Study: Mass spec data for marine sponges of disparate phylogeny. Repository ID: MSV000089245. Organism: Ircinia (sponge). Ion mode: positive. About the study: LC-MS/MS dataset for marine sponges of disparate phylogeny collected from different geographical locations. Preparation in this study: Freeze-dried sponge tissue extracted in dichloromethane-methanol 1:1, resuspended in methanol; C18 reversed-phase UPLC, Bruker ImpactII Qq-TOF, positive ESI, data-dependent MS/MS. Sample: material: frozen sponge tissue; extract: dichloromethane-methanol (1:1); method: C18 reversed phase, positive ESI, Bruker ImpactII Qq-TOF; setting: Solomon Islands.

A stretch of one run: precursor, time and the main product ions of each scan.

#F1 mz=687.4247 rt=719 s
strong (>30%): 329.212 359.222
medium (5-30%): 137.132 139.039 167.034 169.050 179.070 191.180 205.086 327.196 330.215 351.194 357.204 360.226
weak (<5%): 95.086 109.101 123.116 153.018 153.055 163.148 165.054 170.053 175.075 177.055 177.164 180.074 189.164 203.071 206.090 233.118 299.202 328.200 331.219 352.198 358.208 361.229

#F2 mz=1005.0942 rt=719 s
strong (>30%): 329.212 512.288 512.790 676.391 676.892
medium (5-30%): 330.216 513.292 513.793 677.394 677.896 695.364 713.375 840.495 840.995 841.497
weak (<5%): 139.040 179.070 205.086 331.219 514.290 514.787 515.292 678.393 678.892 679.393 696.368 714.378 841.998

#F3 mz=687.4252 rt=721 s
strong (>30%): 329.212 359.222
medium (5-30%): 137.132 139.039 167.034 169.050 179.070 191.180 205.086 327.196 330.215 360.226
weak (<5%): 95.086 109.101 121.101 123.117 140.042 153.055 163.075 163.148 165.055 175.075 177.055 177.164 180.074 189.164 203.071 206.090 233.117 299.202 328.199 331.219 351.194 352.197 357.204 361.229

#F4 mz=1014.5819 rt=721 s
strong (>30%): 329.212
medium (5-30%): 179.070 330.215 713.337 714.340 715.335
weak (<5%): 139.039 205.086 331.218 657.417 716.336 717.336

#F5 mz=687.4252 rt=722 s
strong (>30%): 329.212 359.222
medium (5-30%): 137.132 139.039 167.034 169.050 179.070 191.180 205.086 327.196 330.215 360.226
weak (<5%): 95.086 109.101 123.117 135.116 140.042 153.054 163.075 163.148 165.055 175.075 177.055 177.164 180.074 189.164 203.070 206.089 281.190 293.212 299.202 328.200 331.218 351.193 357.205 361.228

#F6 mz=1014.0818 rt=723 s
strong (>30%): 329.211
medium (5-30%): 330.215 713.337 714.341 715.334
weak (<5%): 139.039 179.070 205.087 331.218 657.417 716.336 717.336

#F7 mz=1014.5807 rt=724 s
strong (>30%): 329.211
medium (5-30%): 330.215 713.336 714.340 715.335
weak (<5%): 139.039 179.070 205.086 331.218 657.417 716.336 717.336

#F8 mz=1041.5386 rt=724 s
strong (>30%): 710.328 711.332
medium (5-30%): 329.212 712.335 713.337 714.339 715.335 1038.534 1039.536
weak (<5%): 139.039 179.070 330.215 708.335 709.337 710.833 716.336 874.434 874.934 875.437 875.937

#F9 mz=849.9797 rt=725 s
strong (>30%): 329.211
medium (5-30%): 139.039 179.070 330.215 713.336 714.340 715.334
weak (<5%): 177.055 180.074 191.178 205.087 331.219 425.231 445.223 520.289 520.786 521.256 523.097 527.294 684.386 684.889 691.394 691.895 710.339 711.344 716.336

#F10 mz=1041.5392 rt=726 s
strong (>30%): 710.328 711.332
medium (5-30%): 329.211 712.336 713.336 714.340 715.334 1038.533 1039.536
weak (<5%): 139.039 179.070 330.215 708.334 709.336 710.832 716.336 874.432 874.934 875.436 875.935 876.437

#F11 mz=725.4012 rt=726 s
strong (>30%): 367.189 381.204
medium (5-30%): 190.024 329.212 368.192 382.208 383.162 395.184 395.219 397.199 722.329 723.332 725.405
weak (<5%): 139.039 175.000 176.008 177.016 179.071 191.031 330.214 351.195 363.194 383.211 396.187 396.222 398.203 399.215 571.176 572.185 573.189 706.335 707.338

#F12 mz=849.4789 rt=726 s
strong (>30%): 329.211
medium (5-30%): 139.039 179.070 330.215 713.337 714.339 715.334
weak (<5%): 177.054 177.163 180.074 191.179 205.086 331.217 425.230 445.224 519.304 520.284 520.786 521.283 523.095 527.294 684.388 684.890 685.390 710.339 711.345 716.336 717.333

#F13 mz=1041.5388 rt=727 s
strong (>30%): 710.328 711.332
medium (5-30%): 329.212 712.336 713.336 714.340 715.334 1038.533 1039.537
weak (<5%): 139.039 179.070 330.215 708.334 709.337 710.834 716.336 874.431 874.934 875.436 875.937 876.438

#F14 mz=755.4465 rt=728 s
strong (>30%): 425.231 427.246
medium (5-30%): 234.050 351.194 363.193 367.189 381.204 395.220 396.225 411.215 426.234 427.211 428.250 429.226
weak (<5%): 179.071 203.032 220.034 329.211 330.215 339.195 352.197 364.198 382.209 393.205 394.210 395.188 397.197 412.218 428.213 429.191 443.242 445.220 713.336 725.341

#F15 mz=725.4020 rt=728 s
strong (>30%): 367.189 381.204 722.329
medium (5-30%): 190.024 191.031 329.212 363.194 368.192 382.208 383.163 395.184 395.219 397.199 398.202 400.249 723.331 725.404
weak (<5%): 139.039 176.008 177.016 179.071 330.216 351.193 383.209 396.188 396.219 399.214 570.172 572.187 706.333

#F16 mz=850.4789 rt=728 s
strong (>30%): 329.211
medium (5-30%): 179.070 330.215 713.337 714.340 715.334
weak (<5%): 139.039 177.163 180.074 191.179 205.086 331.218 403.248 425.231 445.221 520.287 520.786 521.280 523.098 527.294 527.794 684.388 684.890 691.896 710.338 711.345 716.336 717.333

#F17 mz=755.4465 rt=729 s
strong (>30%): 425.231 427.246
medium (5-30%): 234.050 351.194 363.194 367.188 381.204 395.220 411.216 426.235 427.211 428.250 429.226
weak (<5%): 179.070 203.031 235.054 329.212 330.214 339.193 352.198 364.197 382.207 393.205 394.210 396.224 397.199 412.217 413.228 428.215 443.241 713.338

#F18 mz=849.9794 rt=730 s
strong (>30%): 329.212
medium (5-30%): 139.039 179.070 330.215 713.337 714.340 715.335
weak (<5%): 177.054 177.164 180.073 191.180 205.087 331.218 403.251 425.230 426.234 427.208 445.222 461.249 520.286 520.789 523.095 527.291 684.390 684.889 691.397 691.897 710.339 711.343 716.338 717.335

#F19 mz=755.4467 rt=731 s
strong (>30%): 425.229 427.244
medium (5-30%): 234.049 351.193 363.192 367.188 395.219 411.214 426.233 427.209 428.248
weak (<5%): 203.031 220.033 329.210 330.214 352.196 364.195 368.190 381.204 382.206 393.204 394.208 396.222 397.199 412.219 428.214 429.225 443.240 713.334

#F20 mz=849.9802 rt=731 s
strong (>30%): 329.211
medium (5-30%): 139.039 179.070 330.214 425.229 713.335 714.338 715.332
weak (<5%): 137.131 177.054 180.072 191.179 205.086 331.217 403.248 426.233 427.207 427.243 445.220 461.251 520.283 520.787 523.093 527.292 684.385 684.888 685.390 691.398 710.336 711.342 716.335 717.334

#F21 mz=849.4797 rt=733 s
strong (>30%): 329.210
medium (5-30%): 179.069 330.214 425.230 713.334 714.339 715.332
weak (<5%): 137.132 139.039 180.073 191.178 205.085 331.217 403.246 426.232 427.206 427.243 445.219 448.307 461.251 520.283 520.786 521.281 523.094 684.385 684.885 685.388 710.336 711.340 716.336 717.335

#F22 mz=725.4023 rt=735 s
strong (>30%): 329.210 367.187 381.203 397.198 722.327 723.330
medium (5-30%): 139.039 179.069 190.023 191.030 205.086 330.214 351.192 363.192 368.192 382.207 383.161 395.183 395.218 396.185 396.218 398.202 399.214 400.248 401.228 572.185 573.191 706.333 725.401
weak (<5%): 571.175

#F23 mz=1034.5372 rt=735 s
strong (>30%): 710.326
medium (5-30%): 329.211 706.331 707.334 708.331 709.334 711.330 724.343 1034.536
weak (<5%): 179.070 330.214 351.193 702.844 703.345 703.849 712.335 713.335 725.346 726.346 742.353 866.945 867.448 867.948 874.429 874.930

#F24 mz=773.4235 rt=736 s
strong (>30%): 367.188 445.220
medium (5-30%): 184.073 223.021 253.031 329.210 351.194 368.191 381.204 413.194 425.230 426.233 427.209 428.212 446.223 771.412
weak (<5%): 176.008 177.015 369.198 371.218 382.208 411.214 412.217 414.196 447.227 770.433

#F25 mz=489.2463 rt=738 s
strong (>30%): 457.220
medium (5-30%): 265.031 393.167 425.193 458.223 459.228

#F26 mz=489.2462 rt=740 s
strong (>30%): 457.219
medium (5-30%): 265.031 393.167 425.193 458.223
weak (<5%): 459.228 486.248 489.248

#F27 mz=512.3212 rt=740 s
strong (>30%): 435.237
medium (5-30%): 104.107 139.039 179.070 205.085 215.054 219.065 223.096 251.091 329.211 367.158 436.240 510.391
weak (<5%): 135.080 137.132 159.064 163.074 177.053 184.073 191.070 403.210 437.246

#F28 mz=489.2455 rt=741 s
strong (>30%): 457.220
medium (5-30%): 265.033 393.167 425.192 458.223 459.226 486.248
weak (<5%): 237.036 426.197 487.249 489.246

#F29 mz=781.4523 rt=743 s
strong (>30%): 329.211
medium (5-30%): 139.038 179.070 205.086 330.214 381.203 453.248 454.253
weak (<5%): 95.086 109.101 137.132 163.148 177.054 177.164 180.074 191.179 203.179 206.090 235.206 331.217 359.221 382.206 389.196 411.214 425.231 426.233 427.210

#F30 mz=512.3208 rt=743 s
strong (>30%): 435.238
medium (5-30%): 137.132 139.038 179.070 205.085 215.055 219.065 223.096 251.091 329.211 403.210 436.242
